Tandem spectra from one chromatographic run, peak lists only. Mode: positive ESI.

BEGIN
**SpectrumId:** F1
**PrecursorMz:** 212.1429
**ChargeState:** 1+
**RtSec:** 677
      m/z     Abund
-------------------
  120.081        26
  181.100        44
  197.133         7
  212.143       100
END

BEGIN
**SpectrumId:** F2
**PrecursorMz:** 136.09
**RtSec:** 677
      m/z     Abund
-------------------
  109.011         2
  109.076        34
  119.061         7
  121.063         2
  125.145         2
  136.087       100
END

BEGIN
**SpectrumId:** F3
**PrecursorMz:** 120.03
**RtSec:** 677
      m/z     Abund
-------------------
  105.070       100
  112.265         9
  112.825         8
  116.433        10
END

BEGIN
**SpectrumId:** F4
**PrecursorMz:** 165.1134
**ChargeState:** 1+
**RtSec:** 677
      m/z     Abund
-------------------
  107.061         9
  111.092        12
  122.071        15
  123.067        12
  123.092        13
  124.087        63
  125.095        10
  138.103         8
  148.087        36
  165.113       100
END

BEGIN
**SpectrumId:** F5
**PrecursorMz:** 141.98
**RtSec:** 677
      m/z     Abund
-------------------
  100.051        75
  100.087        12
  100.957        14
  101.071         6
  111.092         3
  113.964        10
  118.968       100
  125.107         5
END

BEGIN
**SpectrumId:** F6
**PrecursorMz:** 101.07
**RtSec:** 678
      m/z     Abund
-------------------
  101.035        62
  101.071       100
  101.079        23
  101.108        30
END

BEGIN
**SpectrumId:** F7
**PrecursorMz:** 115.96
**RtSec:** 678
      m/z     Abund
-------------------
  101.055       100
END

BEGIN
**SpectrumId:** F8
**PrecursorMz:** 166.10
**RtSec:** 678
      m/z     Abund
-------------------
  115.964        19
  116.972         4
  124.087       100
  125.071         9
  142.967        16
  148.087         3
  148.112         9
  166.097        52
END

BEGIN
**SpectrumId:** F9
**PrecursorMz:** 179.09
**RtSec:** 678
      m/z     Abund
-------------------
  110.072         4
  120.056         4
  121.076         3
  136.087         3
  137.082       100
  138.103         5
  155.975         2
  161.082         2
  162.102         5
  179.093        21
END

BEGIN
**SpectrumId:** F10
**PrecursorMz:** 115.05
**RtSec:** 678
      m/z     Abund
-------------------
  115.050        76
  115.076        32
  115.087        23
  115.095       100
  115.123         6
END

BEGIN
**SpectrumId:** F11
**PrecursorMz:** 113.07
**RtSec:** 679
      m/z     Abund
-------------------
  102.955         5
  113.071       100
END

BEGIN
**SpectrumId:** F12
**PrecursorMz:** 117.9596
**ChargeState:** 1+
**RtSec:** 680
      m/z     Abund
-------------------
  100.112       100
  115.964         7
  117.959         5
END

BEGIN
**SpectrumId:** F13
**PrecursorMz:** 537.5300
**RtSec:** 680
      m/z     Abund
-------------------
  281.295        23
  282.279       100
  299.305        12
  300.062         3
END

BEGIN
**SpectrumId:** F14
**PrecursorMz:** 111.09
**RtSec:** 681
      m/z     Abund
-------------------
  102.957         1
  106.015         1
  111.092       100
END

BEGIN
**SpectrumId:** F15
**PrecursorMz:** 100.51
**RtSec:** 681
      m/z     Abund
-------------------
  100.040         4
  100.051         8
  100.076       100
  100.113         6
  100.957         1
END

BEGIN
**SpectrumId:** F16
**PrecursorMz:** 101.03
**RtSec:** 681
      m/z     Abund
-------------------
  101.035        71
  101.071       100
  101.079        19
  101.108        24
END

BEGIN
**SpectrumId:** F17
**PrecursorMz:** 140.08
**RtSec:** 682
      m/z     Abund
-------------------
  116.972       100
  122.071        20
  123.055         3
  123.092         4
  140.082        32
END

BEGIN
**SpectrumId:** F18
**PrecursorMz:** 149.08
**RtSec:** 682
      m/z     Abund
-------------------
  105.034        27
  107.061        11
  108.056        11
  108.069         9
  109.064         3
  121.029        22
  122.071        66
  131.049         9
  140.082        14
  149.082       100
END

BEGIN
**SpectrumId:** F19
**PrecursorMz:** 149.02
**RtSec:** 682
      m/z     Abund
-------------------
  105.034        19
  107.061         8
  108.056         8
  108.068         6
  121.029        14
  121.101         3
  122.071        32
  131.049         5
  140.081         7
  149.023       100
END

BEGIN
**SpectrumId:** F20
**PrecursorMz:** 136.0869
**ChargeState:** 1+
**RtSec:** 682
      m/z     Abund
-------------------
  100.910         1
  107.061         2
  109.011         2
  109.076        32
  117.960         1
  119.061         5
  121.064         1
  136.087       100
END

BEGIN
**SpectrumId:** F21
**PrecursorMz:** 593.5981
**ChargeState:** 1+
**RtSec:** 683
      m/z     Abund
-------------------
  309.326        23
  310.310       100
  327.336        12
END

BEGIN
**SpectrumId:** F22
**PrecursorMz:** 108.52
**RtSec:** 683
      m/z     Abund
-------------------
  108.056        31
  108.081       100
END

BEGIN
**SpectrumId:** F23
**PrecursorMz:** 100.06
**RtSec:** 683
      m/z     Abund
-------------------
  100.040         4
  100.051        12
  100.076       100
  100.112         7
END

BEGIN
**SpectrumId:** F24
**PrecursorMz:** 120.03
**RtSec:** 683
      m/z     Abund
-------------------
  105.070       100
  113.853        11
  115.964        23
  116.972        19
END

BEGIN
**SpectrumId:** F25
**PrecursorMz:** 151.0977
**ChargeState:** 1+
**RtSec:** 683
      m/z     Abund
-------------------
  107.086        11
  109.065         3
  109.076         9
  109.102         3
  110.072        53
  111.079        81
  124.087        12
  133.102         2
  134.071        10
  151.098       100
END

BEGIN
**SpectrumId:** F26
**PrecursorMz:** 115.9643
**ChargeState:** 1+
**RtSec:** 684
      m/z     Abund
-------------------
  115.964        66
  116.071         7
  116.107        29
  116.144       100
END

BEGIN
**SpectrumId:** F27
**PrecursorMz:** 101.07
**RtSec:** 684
      m/z     Abund
-------------------
  101.035        83
  101.071       100
  101.079        23
  101.108        33
END

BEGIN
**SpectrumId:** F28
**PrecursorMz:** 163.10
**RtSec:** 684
      m/z     Abund
-------------------
  105.034        18
  110.072         4
  120.056         3
  121.076         7
  122.071        40
  123.079        14
  136.087        15
  145.065         6
  146.071         7
  163.098       100
END

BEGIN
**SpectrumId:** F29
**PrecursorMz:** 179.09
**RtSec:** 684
      m/z     Abund
-------------------
  110.071         5
  111.092         2
  120.056         5
  121.076         3
  136.087         4
  137.082       100
  138.103         7
  155.975         2
  162.102         5
  179.093        21
END

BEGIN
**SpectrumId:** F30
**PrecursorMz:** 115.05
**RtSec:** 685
      m/z     Abund
-------------------
  115.050        79
  115.076        28
  115.087        29
  115.095       100
  115.123        11
END

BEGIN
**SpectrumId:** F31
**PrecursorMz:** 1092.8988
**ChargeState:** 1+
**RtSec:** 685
      m/z     Abund
-------------------
  171.014        23
  213.006        38
  214.985        41
  229.001       100
  247.012        27
  267.089        19
  281.105        22
  283.083        11
  601.487        98
  769.673        55
END

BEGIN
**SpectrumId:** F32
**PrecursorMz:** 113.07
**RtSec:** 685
      m/z     Abund
-------------------
  100.958         5
  113.071       100
END

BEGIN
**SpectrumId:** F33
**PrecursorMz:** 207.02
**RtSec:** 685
      m/z     Abund
-------------------
  115.964       100
  116.972         5
  133.975        18
  138.980         2
  165.991         8
  184.001        11
  192.145         5
END

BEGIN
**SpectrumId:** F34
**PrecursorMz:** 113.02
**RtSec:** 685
      m/z     Abund
-------------------
  100.957        88
  102.955       100
END

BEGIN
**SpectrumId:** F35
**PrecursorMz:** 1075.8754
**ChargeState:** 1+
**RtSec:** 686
      m/z     Abund
-------------------
  171.014        24
  213.007        35
  214.986        36
  229.001       100
  232.996        18
  247.012        25
  267.089        23
  281.105        21
  601.485        61
  769.672        29
END

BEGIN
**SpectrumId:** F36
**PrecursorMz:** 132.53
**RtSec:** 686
      m/z     Abund
-------------------
  100.014         3
  100.957         4
  101.011         6
  112.036         5
  113.964         5
  115.964        11
  116.973         7
  117.960       100
  118.968        23
  125.972         3
END

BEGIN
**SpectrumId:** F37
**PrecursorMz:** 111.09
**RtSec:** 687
      m/z     Abund
-------------------
  102.957         1
  106.015         1
  111.092       100
END

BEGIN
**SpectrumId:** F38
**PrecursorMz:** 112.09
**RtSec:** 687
      m/z     Abund
-------------------
  100.957         2
  104.134         1
  112.087       100
END

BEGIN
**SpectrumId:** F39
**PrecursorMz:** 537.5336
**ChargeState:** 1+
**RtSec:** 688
      m/z     Abund
-------------------
  281.295        23
  282.279       100
  299.062         2
  299.305        13
END

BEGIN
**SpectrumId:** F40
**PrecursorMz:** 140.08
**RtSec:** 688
      m/z     Abund
-------------------
  116.972       100
  122.071        18
  123.055         2
  123.092         4
  140.082        29
END

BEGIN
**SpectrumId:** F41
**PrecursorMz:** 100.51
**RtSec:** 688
      m/z     Abund
-------------------
  100.040         2
  100.051         9
  100.076       100
  100.113         7
  100.957         1
END

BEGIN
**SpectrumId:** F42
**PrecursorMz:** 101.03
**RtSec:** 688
      m/z     Abund
-------------------
  100.958         1
  101.035        55
  101.071       100
  101.079        14
  101.108        23
END

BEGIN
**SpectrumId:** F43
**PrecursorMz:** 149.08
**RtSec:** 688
      m/z     Abund
-------------------
  105.034        37
  107.061        10
  108.056        15
  108.068        13
  121.029        33
  121.101         6
  122.071        53
  131.049         8
  140.082        19
  149.082       100
END

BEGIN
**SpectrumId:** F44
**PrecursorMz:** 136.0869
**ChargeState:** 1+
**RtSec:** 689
      m/z     Abund
-------------------
  107.061         1
  109.011         2
  109.076        27
  119.060         8
  121.064         2
  136.087       100
END

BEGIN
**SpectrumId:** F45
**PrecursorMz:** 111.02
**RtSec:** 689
      m/z     Abund
-------------------
  110.072         3
  111.044         1
  111.056         2
  111.067         2
  111.092       100
END

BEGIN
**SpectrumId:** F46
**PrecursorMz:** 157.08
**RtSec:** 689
      m/z     Abund
-------------------
  111.075         2
  115.964       100
  133.975        19
  157.083        81
END

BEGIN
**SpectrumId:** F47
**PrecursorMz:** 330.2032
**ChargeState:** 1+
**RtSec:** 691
      m/z     Abund
-------------------
  124.087        85
  125.071         5
  148.087        14
  165.113       100
  166.097        26
  207.124        92
  230.140        10
  231.124         3
END

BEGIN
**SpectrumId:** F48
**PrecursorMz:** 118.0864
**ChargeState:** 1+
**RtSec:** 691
      m/z     Abund
-------------------
  100.076         2
  100.112        42
  101.060         4
  118.086       100
END

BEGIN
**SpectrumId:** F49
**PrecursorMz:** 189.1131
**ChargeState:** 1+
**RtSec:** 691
      m/z     Abund
-------------------
  107.061        47
  148.087        64
  172.086         1
  189.113       100
END

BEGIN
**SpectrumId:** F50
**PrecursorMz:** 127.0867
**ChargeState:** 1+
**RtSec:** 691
      m/z     Abund
-------------------
  109.076        42
  109.101         7
  110.060        10
  116.972         4
  117.974         2
  127.087       100
END

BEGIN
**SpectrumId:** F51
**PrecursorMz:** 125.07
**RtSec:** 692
      m/z     Abund
-------------------
  107.061         2
  108.056         2
  108.064         2
  125.071       100
END

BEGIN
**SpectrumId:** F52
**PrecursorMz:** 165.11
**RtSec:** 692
      m/z     Abund
-------------------
  107.061        36
  123.092         2
  124.087        28
  148.087        82
  165.113       100
END

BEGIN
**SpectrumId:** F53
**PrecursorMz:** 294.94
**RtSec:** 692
      m/z     Abund
-------------------
  111.070         8
  126.026         9
  148.087        10
  158.964       100
  172.087        40
  181.872        10
  213.113        91
  231.876        17
  237.113        21
  254.139        77
END

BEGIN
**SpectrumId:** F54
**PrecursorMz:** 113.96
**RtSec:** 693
      m/z     Abund
-------------------
  100.006        49
  109.605         2
  113.964       100
END

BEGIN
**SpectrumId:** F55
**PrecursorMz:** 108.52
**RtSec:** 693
      m/z     Abund
-------------------
  106.074       100
END

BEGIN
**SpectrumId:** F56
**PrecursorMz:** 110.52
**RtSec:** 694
      m/z     Abund
-------------------
  106.015       100
END

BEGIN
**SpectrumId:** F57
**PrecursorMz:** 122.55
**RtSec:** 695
      m/z     Abund
-------------------
  100.025       100
  104.009         3
  113.964         7
  118.035        17
END

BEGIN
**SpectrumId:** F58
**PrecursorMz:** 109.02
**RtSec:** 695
      m/z     Abund
-------------------
  109.065        13
  109.076       100
  109.084        14
  109.101        33
END

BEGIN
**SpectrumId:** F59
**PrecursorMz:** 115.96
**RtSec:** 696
      m/z     Abund
-------------------
  113.965       100
END

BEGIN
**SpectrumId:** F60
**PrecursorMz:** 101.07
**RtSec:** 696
      m/z     Abund
-------------------
  100.957         9
  101.061        17
  101.071       100
  101.079        28
  101.116         3
END

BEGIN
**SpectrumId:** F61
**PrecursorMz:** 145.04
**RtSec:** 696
      m/z     Abund
-------------------
  103.956        11
  104.009         6
  121.966        68
  122.019       100
END

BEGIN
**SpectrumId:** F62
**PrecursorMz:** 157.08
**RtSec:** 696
      m/z     Abund
-------------------
  113.964         4
  115.964       100
  116.972         3
  126.955         4
  133.951         3
  133.967         4
  133.976        14
  144.966         2
  151.979         3
  157.084        22
END

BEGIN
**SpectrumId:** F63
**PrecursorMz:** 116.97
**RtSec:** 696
      m/z     Abund
-------------------
  100.112        17
  113.964       100
  116.972        59
END

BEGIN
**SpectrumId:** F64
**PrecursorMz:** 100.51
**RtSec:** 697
      m/z     Abund
-------------------
  100.025         1
  100.076       100
  100.113         6
  100.957         5
  100.989         1
  101.006         1
END

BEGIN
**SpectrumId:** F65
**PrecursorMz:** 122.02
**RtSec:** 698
      m/z     Abund
-------------------
  103.956         2
  104.009         6
  105.035         1
  116.966        36
  122.019       100
END

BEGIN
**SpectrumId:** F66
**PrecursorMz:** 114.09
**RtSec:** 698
      m/z     Abund
-------------------
  100.007         2
  108.844         2
  108.959         2
  114.092       100
END

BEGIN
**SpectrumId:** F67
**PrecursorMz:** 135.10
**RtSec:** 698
      m/z     Abund
-------------------
  105.071         6
  107.049        17
  107.086       100
  133.028         4
END

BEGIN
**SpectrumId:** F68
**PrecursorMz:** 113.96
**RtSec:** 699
      m/z     Abund
-------------------
  108.959         2
  113.964       100
END

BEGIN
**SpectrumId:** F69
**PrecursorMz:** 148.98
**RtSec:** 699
      m/z     Abund
-------------------
  105.034        17
  107.951        35
  115.970         4
  121.028        26
  121.101         4
  121.966         4
  125.961        24
  130.966        75
  131.049         9
  148.977       100
END

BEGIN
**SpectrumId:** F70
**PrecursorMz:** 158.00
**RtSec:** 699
      m/z     Abund
-------------------
  102.091         2
  106.992        85
  111.969        13
  113.964         3
  115.964         3
  125.003       100
  139.982         3
  158.003         3
END

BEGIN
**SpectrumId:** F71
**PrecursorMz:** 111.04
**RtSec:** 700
      m/z     Abund
-------------------
  102.957        76
  106.015       100
END

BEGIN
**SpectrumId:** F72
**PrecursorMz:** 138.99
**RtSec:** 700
      m/z     Abund
-------------------
  113.964        28
  115.970       100
  116.972        29
  121.029        14
  121.040         5
  121.101         7
  124.977         5
  131.974         6
END

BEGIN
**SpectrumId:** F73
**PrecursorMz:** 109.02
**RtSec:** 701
      m/z     Abund
-------------------
  106.003       100
END

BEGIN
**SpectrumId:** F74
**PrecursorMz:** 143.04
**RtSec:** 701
      m/z     Abund
-------------------
  101.071         7
  101.950         5
  102.013        12
  113.964        12
  114.966        18
  117.966         5
  118.967         3
  120.024       100
  125.096         4
  132.976         5
END

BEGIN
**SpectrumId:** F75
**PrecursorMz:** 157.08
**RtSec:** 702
      m/z     Abund
-------------------
  105.955        19
  113.964        12
  115.964       100
  126.955        96
  133.950        58
  133.974        13
  142.978        13
  144.966        35
  151.960        20
  157.083        98
END

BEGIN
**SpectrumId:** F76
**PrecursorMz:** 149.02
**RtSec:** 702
      m/z     Abund
-------------------
  105.034        10
  107.951        29
  115.970         4
  121.029        16
  121.101         2
  125.961        14
  130.966        50
  131.049         6
  138.986         3
  149.023       100
END

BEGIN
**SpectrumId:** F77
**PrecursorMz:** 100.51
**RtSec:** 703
      m/z     Abund
-------------------
  100.076       100
  100.112         4
  100.958         1
END

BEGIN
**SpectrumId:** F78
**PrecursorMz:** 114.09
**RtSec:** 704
      m/z     Abund
-------------------
  108.959         2
  114.092       100
END

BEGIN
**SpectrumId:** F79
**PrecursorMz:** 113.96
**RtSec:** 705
      m/z     Abund
-------------------
  113.964       100
  114.092        76
END

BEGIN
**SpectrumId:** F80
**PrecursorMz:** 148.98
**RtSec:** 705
      m/z     Abund
-------------------
  105.034        18
  107.951        45
  115.970         7
  121.029        25
  121.040         3
  125.961        28
  130.966        81
  131.049        12
  138.986         4
  148.977       100
END

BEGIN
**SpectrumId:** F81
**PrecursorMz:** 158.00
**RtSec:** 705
      m/z     Abund
-------------------
  106.992        76
  111.969        15
  113.964         3
  125.003       100
  129.979         2
  158.004         4
END

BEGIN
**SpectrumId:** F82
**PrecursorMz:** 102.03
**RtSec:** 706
      m/z     Abund
-------------------
  102.014         5
  102.056         5
  102.092       100
  102.128        77
END

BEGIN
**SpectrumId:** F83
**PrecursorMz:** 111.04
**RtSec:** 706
      m/z     Abund
-------------------
  111.044        61
  111.081       100
END

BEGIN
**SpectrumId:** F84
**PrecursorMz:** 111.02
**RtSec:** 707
      m/z     Abund
-------------------
  105.931       100
END

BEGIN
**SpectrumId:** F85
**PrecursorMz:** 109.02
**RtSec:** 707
      m/z     Abund
-------------------
  107.428       100
END

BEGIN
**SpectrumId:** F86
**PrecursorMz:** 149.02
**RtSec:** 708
      m/z     Abund
-------------------
  105.034        10
  107.951        25
  115.970         6
  121.029        17
  121.101         2
  125.961        15
  130.966        48
  131.049         7
  138.986         3
  149.023       100
END

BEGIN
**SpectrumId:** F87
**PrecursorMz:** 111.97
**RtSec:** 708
      m/z     Abund
-------------------
  111.969       100
  112.039         6
  112.112         5
END

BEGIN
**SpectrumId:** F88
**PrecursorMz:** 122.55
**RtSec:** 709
      m/z     Abund
-------------------
  104.009         3
  105.034         2
  116.966       100
  117.966        43
END

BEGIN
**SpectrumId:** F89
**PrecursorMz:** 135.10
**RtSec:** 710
      m/z     Abund
-------------------
  105.070         9
  107.049        32
  107.086       100
  116.967        18
END

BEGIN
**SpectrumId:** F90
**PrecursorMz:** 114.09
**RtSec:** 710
      m/z     Abund
-------------------
  104.986         1
  108.958         5
  114.092       100
END

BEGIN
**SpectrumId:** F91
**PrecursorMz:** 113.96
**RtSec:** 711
      m/z     Abund
-------------------
  102.501         1
  108.958         2
  113.964       100
END

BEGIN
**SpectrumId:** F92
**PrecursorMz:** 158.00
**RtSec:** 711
      m/z     Abund
-------------------
  102.092         3
  106.992        88
  111.969        21
  113.964         3
  125.003       100
  129.979         6
  139.963         3
  139.982         2
  158.004         4
END

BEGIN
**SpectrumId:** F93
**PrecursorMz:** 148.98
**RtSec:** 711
      m/z     Abund
-------------------
  105.034        18
  107.951        46
  115.970         8
  121.028        24
  121.039         4
  121.101         5
  125.961        27
  130.966        83
  131.049        10
  148.977       100
END

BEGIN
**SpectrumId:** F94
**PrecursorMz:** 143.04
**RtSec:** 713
      m/z     Abund
-------------------
  102.013        15
  113.964        21
  114.966        38
  116.966        10
  117.966        10
  118.963         4
  120.024       100
  125.096         7
  132.976        10
  140.982         4
END

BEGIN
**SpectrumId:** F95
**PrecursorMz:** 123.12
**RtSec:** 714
      m/z     Abund
-------------------
  100.025         7
  105.034         6
  116.966        26
  117.966       100
  123.117        86
END

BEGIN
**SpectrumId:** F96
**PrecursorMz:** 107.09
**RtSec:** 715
      m/z     Abund
-------------------
  104.913         5
  105.046         5
  105.070       100
END

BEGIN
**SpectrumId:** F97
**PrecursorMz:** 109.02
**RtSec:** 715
      m/z     Abund
-------------------
  109.065        51
  109.076        22
  109.101       100
END

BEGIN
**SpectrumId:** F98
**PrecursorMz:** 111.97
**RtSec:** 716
      m/z     Abund
-------------------
  103.882         5
  106.963         7
  111.969       100
END

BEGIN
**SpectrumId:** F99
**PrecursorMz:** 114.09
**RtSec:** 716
      m/z     Abund
-------------------
  108.959         5
  114.092       100
END

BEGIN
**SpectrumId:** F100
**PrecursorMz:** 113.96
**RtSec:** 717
      m/z     Abund
-------------------
  108.958         5
  113.964       100
END

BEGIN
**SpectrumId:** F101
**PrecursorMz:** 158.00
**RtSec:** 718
      m/z     Abund
-------------------
  102.092         3
  106.992        81
  111.969        25
  113.964         4
  125.003       100
  129.979         5
  139.963         3
  158.003         4
END

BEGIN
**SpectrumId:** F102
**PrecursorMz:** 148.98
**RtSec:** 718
      m/z     Abund
-------------------
  105.034        27
  107.951        37
  115.970        18
  121.029        34
  121.101         6
  125.961        27
  130.966        76
  131.049        20
  138.986         9
  148.977       100
END

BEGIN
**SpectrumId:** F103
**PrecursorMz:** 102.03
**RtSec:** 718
      m/z     Abund
-------------------
  102.063         9
  102.092       100
  102.128        68
END

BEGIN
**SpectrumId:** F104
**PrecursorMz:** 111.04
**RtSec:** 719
      m/z     Abund
-------------------
  111.044        45
  111.081       100
  111.092        15
END

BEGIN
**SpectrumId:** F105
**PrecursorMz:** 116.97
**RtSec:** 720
      m/z     Abund
-------------------
  115.054        13
  116.966       100
END

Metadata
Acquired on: qExactive
Run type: blank
Method: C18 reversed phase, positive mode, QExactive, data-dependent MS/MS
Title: Fermentation Festival Samples GNPS
